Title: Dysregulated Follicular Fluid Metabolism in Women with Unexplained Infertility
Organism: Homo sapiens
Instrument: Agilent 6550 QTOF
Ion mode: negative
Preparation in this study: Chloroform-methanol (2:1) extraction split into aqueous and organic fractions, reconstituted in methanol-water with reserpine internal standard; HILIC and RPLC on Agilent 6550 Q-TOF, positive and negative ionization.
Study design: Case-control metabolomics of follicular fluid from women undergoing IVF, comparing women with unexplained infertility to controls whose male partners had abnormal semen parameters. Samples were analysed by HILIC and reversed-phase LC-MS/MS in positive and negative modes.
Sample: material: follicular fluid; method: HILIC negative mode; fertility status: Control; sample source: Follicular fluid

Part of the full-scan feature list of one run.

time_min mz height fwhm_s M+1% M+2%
10.39 433.0562 5.7e2 19 - -
10.39 158.9733 5.1e2 55 - -
10.39 199.0634 5.1e2 7 - -
10.43 362.1268 7.8e2 15 - -
10.43 465.5621 7.3e2 146 - -
10.43 412.1042 6.5e2 63 - -
10.48 193.0451 1.0e3 26 - -
10.48 171.0134 7.1e2 56 - -
10.49 191.0513 1.2e3 12 - -
10.49 516.0443 1.1e3 118 - -
10.49 287.0665 5.8e2 26 - -
10.51 463.0739 4.6e2 15 - -
10.51 428.0635 4.6e2 28 - -
10.54 165.0143 5.8e2 16 - -
10.54 726.0831 5.7e2 87 - -
10.54 209.0237 5.0e2 25 - -
10.54 177.9048 4.8e2 33 - -
10.56 400.9884 4.9e2 11 - -
10.58 391.0871 8.7e2 20 - -
10.58 317.0211 8.3e2 24 - -
10.58 375.0896 6.1e2 22 - -
10.58 231.9258 5.4e2 15 - -
10.58 289.0573 4.8e2 17 - -
10.62 181.8321 5.7e2 64 - -
10.62 547.0654 5.7e2 26 - -
10.62 708.5779 5.5e2 64 - -
10.62 617.2886 5.4e2 86 - -
10.62 130.9617 5.0e2 53 - -
10.62 126.9002 4.7e2 49 - -
10.66 459.1613 7.9e2 16 - -
10.66 187.9343 7.2e2 14 - -
10.66 487.5562 6.2e2 64 - -
10.66 296.0270 4.9e2 21 - -
10.66 425.0776 4.7e2 26 - -
10.68 208.9277 1.0e3 18 - -
10.68 238.0454 5.7e2 38 - -
10.69 436.0602 1.2e3 14 - -
10.69 442.0624 1.0e3 80 - -
10.69 450.0585 1.0e3 52 - -
10.69 524.5596 6.1e2 42 - -
10.69 297.0790 6.1e2 22 - -
10.69 261.0496 5.9e2 30 - -
10.69 444.0646 5.3e2 15 - -
10.73 165.0340 5.8e2 29 - -
10.73 256.0545 5.7e2 21 - -
10.75 179.8359 6.3e2 220 - -
10.75 217.0216 6.3e2 42 - -
10.75 198.8688 4.7e2 22 - -
10.76 391.0915 7.8e2 27 - -
10.76 515.5541 7.0e2 63 - -
10.76 494.5612 6.9e2 56 - -
10.80 123.8981 5.0e2 61 - -
10.85 210.9268 7.1e2 15 - -
10.85 423.0759 6.1e2 12 - -
10.85 429.0701 4.8e2 23 - -
10.86 437.0653 5.7e2 36 - -
10.86 419.1127 4.8e2 26 - -
10.88 208.9075 6.5e2 33 - -
10.88 218.0578 5.3e2 12 - -
10.88 245.0880 4.8e2 37 - -
10.91 261.8851 9.0e2 41 - -
10.91 185.0514 6.2e2 34 - -
10.93 137.0300 1.4e3 40 - -
10.93 395.0904 7.0e2 43 - -
10.93 423.0707 6.5e2 9 - -
10.93 495.5565 6.3e2 81 - -
10.93 187.9359 6.2e2 45 - -
10.93 351.0857 5.3e2 28 - -
10.93 480.0616 5.0e2 13 - -
10.93 219.0439 4.7e2 16 - -
10.95 177.0353 1.1e3 9 - -
10.95 259.0172 1.0e3 24 - -
10.95 215.0211 6.9e2 21 - -
10.95 375.0953 5.8e2 31 - -
10.99 450.0622 8.0e2 19 - -
10.99 174.0531 5.6e2 15 - -
11.03 251.0320 8.2e2 46 - -
11.03 436.5632 7.1e2 54 - -
11.05 233.9994 9.0e2 18 - -
11.05 530.1989 5.0e2 52 - -
11.05 156.8901 4.9e2 20 - -
11.06 263.8819 6.6e2 83 - -
11.06 335.1193 6.1e2 28 - -
11.10 472.0526 6.3e2 79 - -
11.10 238.0431 4.9e2 13 - -
11.10 250.0651 4.8e2 19 - -
11.10 132.9910 4.6e2 14 - -
11.11 390.1142 7.7e2 11 - -
11.11 232.9186 5.2e2 26 - -
11.11 221.8962 5.1e2 72 - -
11.13 275.0452 9.6e2 66 - -
11.13 391.0856 7.6e2 17 - -
11.13 165.0316 6.2e2 18 - -
11.13 433.0590 6.1e2 28 - -
11.13 298.0289 5.3e2 16 - -
11.13 458.0647 5.2e2 22 - -
11.13 489.1452 5.1e2 22 - -
11.17 177.0267 1.1e3 8 - -
11.17 329.0797 7.4e2 12 - -
11.17 525.0457 5.5e2 30 - -
11.17 425.0765 5.0e2 43 - -
11.22 361.0882 7.1e2 12 - -
11.22 375.0903 6.1e2 57 - -
11.22 431.1048 5.7e2 14 - -
11.22 118.8962 4.6e2 9 - -
11.24 319.0800 7.0e2 17 - -
11.24 402.1319 6.7e2 12 - -
11.26 231.9249 6.3e2 90 - -
11.29 189.0183 9.2e2 65 - -
11.29 317.0243 5.9e2 26 - -
11.29 289.0625 5.9e2 32 - -
11.29 333.0959 5.9e2 36 - -
11.29 471.1584 5.1e2 6 - -
11.31 186.8678 1.7e3 161 - -
11.31 193.0454 1.1e3 54 - -
11.31 133.0063 7.6e2 12 - -
11.31 306.0533 5.4e2 28 - -
11.32 201.8282 1.2e3 106 - -
11.32 329.0846 1.0e3 23 - -
11.32 442.0595 9.4e2 15 - -
11.32 437.0679 6.1e2 30 - -
11.32 275.0848 6.0e2 17 - -
11.32 421.0814 5.5e2 26 - -
11.32 126.0169 5.4e2 32 - -
11.32 617.0585 5.3e2 22 - -
11.32 198.8694 5.0e2 9 - -
11.36 451.0668 1.1e3 52 - -
11.42 177.0174 1.3e3 69 - -
11.42 287.0659 5.8e2 47 - -
11.42 507.5544 5.4e2 37 - -
11.43 419.0699 5.9e2 65 - -
11.43 402.1231 5.6e2 8 - -
11.48 261.8848 7.9e2 105 - -
11.48 375.8903 7.4e2 93 - -
11.48 443.0849 5.7e2 17 - -
11.48 573.2579 5.2e2 52 - -
11.48 296.0284 4.9e2 24 - -
11.48 185.0505 4.6e2 31 - -
11.50 442.5611 5.5e2 40 - -
11.50 256.0524 5.2e2 15 - -
11.50 103.9167 4.8e2 34 - -
11.52 319.0827 8.0e2 28 - -
11.52 220.0589 7.8e2 58 - -
11.52 510.0536 7.4e2 22 - -
11.52 291.0310 5.8e2 41 - -
11.56 310.0896 4.9e2 42 - -
11.60 215.0261 9.7e2 55 - -
11.60 450.0545 8.1e2 41 55 -
11.60 137.0266 6.4e2 19 - -
11.60 254.0380 5.6e2 19 - -
11.60 165.0287 5.1e2 31 - -
11.62 298.0238 5.6e2 39 - -
11.62 297.0739 5.3e2 11 - -
11.62 333.0998 4.9e2 68 - -
11.64 487.0526 1.2e3 60 40 -
11.64 208.9278 1.1e3 77 - -
11.64 256.0852 7.6e2 15 - -
11.64 265.0853 7.5e2 15 - -
11.64 177.9036 5.7e2 69 - -
11.64 156.9399 5.6e2 20 - -
11.67 516.0379 7.1e2 16 - -
11.67 118.0258 5.9e2 126 - -
11.67 151.0212 5.6e2 45 - -
11.67 245.0914 5.4e2 31 - -
11.67 342.0165 4.8e2 68 - -
11.69 441.0899 1.1e3 19 - -
11.69 137.0303 8.9e2 33 - -
11.69 442.0617 8.6e2 35 - -
11.69 150.8843 6.3e2 45 - -
11.69 515.0452 6.0e2 21 - -
11.69 524.5582 5.2e2 21 - -
11.69 415.0991 4.8e2 12 - -
11.70 236.9095 8.2e2 80 - -
11.70 208.9071 6.6e2 22 - -
11.70 421.0852 5.2e2 10 - -
11.70 126.9006 4.7e2 22 - -
11.74 128.0069 8.7e2 43 - -
11.74 471.1599 4.7e2 45 - -
11.79 187.0667 1.6e3 16 - -
11.79 362.1283 7.9e2 13 - -
11.79 516.0457 6.9e2 11 - -
11.79 265.0866 6.1e2 25 - -
11.79 371.0906 6.1e2 20 - -
11.79 431.1629 5.1e2 53 - -
11.81 261.8821 5.4e2 12 - -
11.81 573.2661 5.3e2 30 - -
11.82 251.0311 9.1e2 27 - -
11.82 215.0608 8.9e2 22 - -
11.82 414.1023 6.4e2 27 - -
11.82 176.8297 6.3e2 23 - -
11.82 395.0906 6.3e2 41 - -
11.82 431.1138 5.5e2 8 - -
11.82 147.0049 4.6e2 40 - -
11.86 146.0391 1.1e3 28 - -
11.86 290.0607 6.7e2 15 - -
11.86 215.0211 6.5e2 24 - -
11.86 361.0880 6.1e2 20 - -
11.86 254.0355 5.9e2 6 - -
11.86 273.0297 5.3e2 19 - -
11.86 442.1915 4.9e2 123 - -
11.87 173.0406 9.5e2 160 - -
11.87 321.0677 6.0e2 11 - -
11.87 443.0792 5.8e2 14 - -
11.87 334.1363 5.3e2 12 - -
11.87 317.0193 5.0e2 21 - -
11.87 489.1501 4.9e2 34 - -
11.89 332.0600 5.6e2 30 - -
11.89 185.8706 4.8e2 33 - -
11.93 360.0954 5.0e2 46 - -
11.93 515.0519 4.9e2 23 - -
11.93 445.0614 4.9e2 30 - -
11.93 217.0209 4.6e2 10 - -
11.98 132.9930 6.5e2 25 - -
11.98 261.0490 5.4e2 71 - -
11.98 473.0644 5.0e2 38 - -
11.98 617.2888 4.8e2 26 - -
11.99 379.0742 6.5e2 52 - -
12.01 282.0335 9.4e2 106 - -
12.01 524.5623 8.0e2 8 - -
12.01 260.8094 7.9e2 255 - -
12.01 171.0145 6.1e2 38 - -
12.01 414.1375 5.2e2 16 - -
12.01 510.0529 4.9e2 39 - -
12.04 451.0598 8.4e2 20 - -
12.04 151.0220 5.9e2 24 - -
12.04 256.0515 5.1e2 23 - -
12.04 289.0600 5.0e2 18 - -
12.06 149.0397 8.9e2 26 - -
12.06 208.9082 7.5e2 19 - -
12.06 423.0799 7.5e2 87 - -
12.06 459.1558 6.9e2 19 - -
12.06 421.0873 5.4e2 27 - -
12.06 238.0398 4.6e2 17 - -
12.08 390.1167 8.3e2 67 - -
12.08 251.0300 7.5e2 34 - -
12.08 156.9378 6.4e2 238 - -
12.08 414.1081 6.3e2 23 - -
12.08 332.0634 5.7e2 124 - -
12.08 450.0613 5.3e2 23 - -
12.08 275.0821 5.2e2 42 - -
12.08 515.5567 5.0e2 17 - -
12.12 436.0648 1.0e3 14 51 -
12.12 203.8261 7.3e2 128 - -
12.12 443.0883 6.9e2 12 - -
12.12 137.0265 6.6e2 26 - -
12.12 290.0570 6.5e2 20 - -
12.12 187.9364 5.6e2 65 - -
12.12 442.5639 4.9e2 11 - -
12.17 382.0919 5.5e2 21 - -
12.17 461.1535 5.3e2 15 - -
12.17 524.0558 5.2e2 95 - -
12.17 330.9097 4.6e2 23 - -
12.20 254.0355 6.8e2 61 - -
12.20 179.0504 5.9e2 39 - -
12.20 465.5619 4.8e2 33 - -
12.27 465.0596 1.0e3 9 - -
12.27 209.0618 7.3e2 17 - -
12.27 202.7965 4.6e2 85 - -
12.36 516.5545 5.3e2 15 - -
12.36 170.8270 5.1e2 27 - -
12.39 190.0081 6.0e2 18 - -
12.39 174.0368 5.8e2 36 - -
12.42 375.8912 6.3e2 252 - -
12.44 327.0100 8.4e2 11 - -
12.44 495.5560 7.1e2 49 - -
12.44 132.9908 5.5e2 13 - -
12.44 233.9989 4.8e2 11 - -
12.46 290.0789 9.6e2 13 - -
12.46 153.0153 5.2e2 10 - -
12.46 108.0411 4.6e2 45 - -
12.54 465.0567 9.5e2 53 - -
12.54 130.9613 5.5e2 136 - -
12.57 518.0548 5.1e2 48 - -
12.60 118.8950 4.7e2 86 - -
12.62 236.9090 9.1e2 80 - -
12.62 473.0623 6.1e2 38 - -
12.62 137.0291 5.2e2 22 - -
12.62 382.0936 4.7e2 8 - -
12.69 261.8816 5.9e2 17 - -
12.73 436.0591 5.4e2 16 - -
12.76 149.0401 9.7e2 32 - -
12.76 193.0450 9.3e2 46 - -
12.83 389.1081 9.5e2 12 - -
12.83 190.9938 6.3e2 63 - -
12.83 412.1021 5.0e2 38 - -
12.88 208.9085 5.6e2 13 - -
12.88 232.0573 4.6e2 58 - -
12.93 177.0353 1.2e3 32 - -
12.96 215.0237 6.4e2 23 - -
12.96 151.0218 5.7e2 25 - -
13.00 177.0179 1.4e3 18 - -
13.00 257.0622 1.2e3 33 - -
13.00 289.0595 5.7e2 28 - -
13.00 573.2620 5.5e2 62 - -
13.01 195.0285 1.6e3 18 - -
13.01 210.9254 7.7e2 67 - -
13.01 371.0931 5.5e2 38 - -
13.01 414.1392 5.1e2 26 - -
13.01 231.9253 5.0e2 60 - -
13.03 465.0611 7.7e2 17 - -
13.03 263.8834 4.9e2 57 - -
13.05 326.0181 1.4e3 227 - -
13.05 267.0640 6.7e2 35 - -
13.05 395.0880 6.2e2 41 - -
13.05 194.8994 4.6e2 15 - -
13.08 331.0975 1.2e3 19 - -
13.08 329.0831 8.7e2 49 - -
13.08 395.0927 5.4e2 24 - -
13.08 473.1686 5.3e2 26 - -
13.08 187.9357 5.3e2 12 - -
13.13 423.0785 7.6e2 20 - -
13.13 321.0670 6.1e2 26 - -
13.16 487.0541 8.4e2 63 - -
13.16 132.9916 5.9e2 33 - -
13.16 518.0555 5.5e2 23 - -
13.20 254.0390 5.7e2 10 - -
13.20 277.0486 5.6e2 30 - -
13.20 573.2517 5.0e2 34 - -
13.22 168.0213 8.1e2 9 - -
13.22 357.0814 7.5e2 81 - -
13.22 414.1025 7.3e2 36 - -
13.22 402.1249 6.7e2 36 - -
13.22 333.0983 5.6e2 31 - -
13.23 362.1287 8.8e2 44 - -
13.23 382.0924 5.6e2 52 - -
13.23 171.0116 5.6e2 18 - -
13.23 172.9529 5.5e2 62 - -
13.26 253.0140 1.5e3 25 - -
13.26 419.1132 5.1e2 26 - -
13.26 442.0947 5.1e2 70 - -
13.26 103.9151 4.8e2 10 - -
13.31 201.8284 8.8e2 26 - -
13.31 299.9448 8.2e2 218 - -
13.31 350.1143 7.7e2 127 - -
13.31 290.0565 6.4e2 44 - -
13.31 391.0915 6.1e2 10 - -
13.31 291.0276 6.0e2 50 - -
13.31 375.0932 5.7e2 96 - -
13.31 250.0684 5.3e2 56 - -
13.33 451.0651 7.4e2 104 - -
13.33 225.0376 6.2e2 118 - -
13.36 359.0902 1.3e3 45 - -
13.36 215.0203 6.7e2 23 - -
13.36 316.0547 6.4e2 40 - -
13.36 217.0432 5.2e2 11 - -
13.36 153.0153 4.7e2 33 - -
13.38 465.0592 8.3e2 38 - -
13.38 215.0247 5.6e2 18 - -
13.38 516.5541 4.8e2 77 - -
13.38 321.0617 4.6e2 15 - -
13.40 362.1247 9.9e2 30 - -
13.40 402.1281 8.2e2 28 - -
13.40 617.2898 6.0e2 137 - -
13.41 414.1029 7.9e2 11 - -
13.41 333.0835 6.0e2 11 - -
13.41 415.0974 5.9e2 12 - -
13.41 318.0573 5.7e2 9 - -
13.41 310.0904 4.7e2 19 - -
13.43 390.1125 7.4e2 13 - -
13.43 354.1411 4.6e2 28 - -
13.46 177.0352 1.4e3 59 - -
13.46 190.0104 9.2e2 68 - -
13.46 335.1212 4.9e2 30 - -
13.51 459.1590 9.9e2 69 37 -
13.51 251.0303 6.4e2 60 - -
13.51 432.1266 4.6e2 61 - -
13.53 412.1070 5.6e2 21 - -
13.53 396.0999 5.3e2 18 - -
13.53 265.0838 4.9e2 23 - -
13.56 319.0823 8.7e2 97 - -
13.56 261.0497 6.1e2 122 - -
13.56 291.0231 5.9e2 19 - -
13.56 318.0840 4.9e2 16 - -
13.56 147.0047 4.8e2 16 - -
13.58 400.1203 7.0e2 58 - -
13.58 488.1556 6.3e2 71 - -
13.58 232.0593 5.9e2 47 - -
13.60 201.8285 7.5e2 9 - -
13.60 170.8278 6.2e2 57 - -
13.60 109.0261 6.0e2 12 - -
13.60 220.0583 5.5e2 34 - -
13.60 254.0159 4.6e2 18 - -
13.60 473.0654 4.6e2 14 - -
13.61 374.0801 8.1e2 20 - -
13.61 152.0298 6.4e2 22 - -
13.63 257.0614 1.2e3 31 - -
13.63 174.0380 7.9e2 11 - -
13.63 171.0118 6.8e2 30 - -
13.63 245.0912 5.7e2 21 - -
13.63 404.1341 5.4e2 18 - -
13.63 442.0605 4.9e2 27 - -
13.66 168.0233 7.0e2 42 - -
13.71 361.0930 8.3e2 65 - -
13.71 198.8705 4.9e2 36 - -
13.72 215.0259 6.2e2 8 - -
13.72 251.0280 5.9e2 22 - -
13.76 391.0911 7.4e2 47 - -
13.76 402.1194 6.9e2 11 - -
13.76 371.0956 6.8e2 63 - -
13.76 321.0688 5.5e2 19 - -
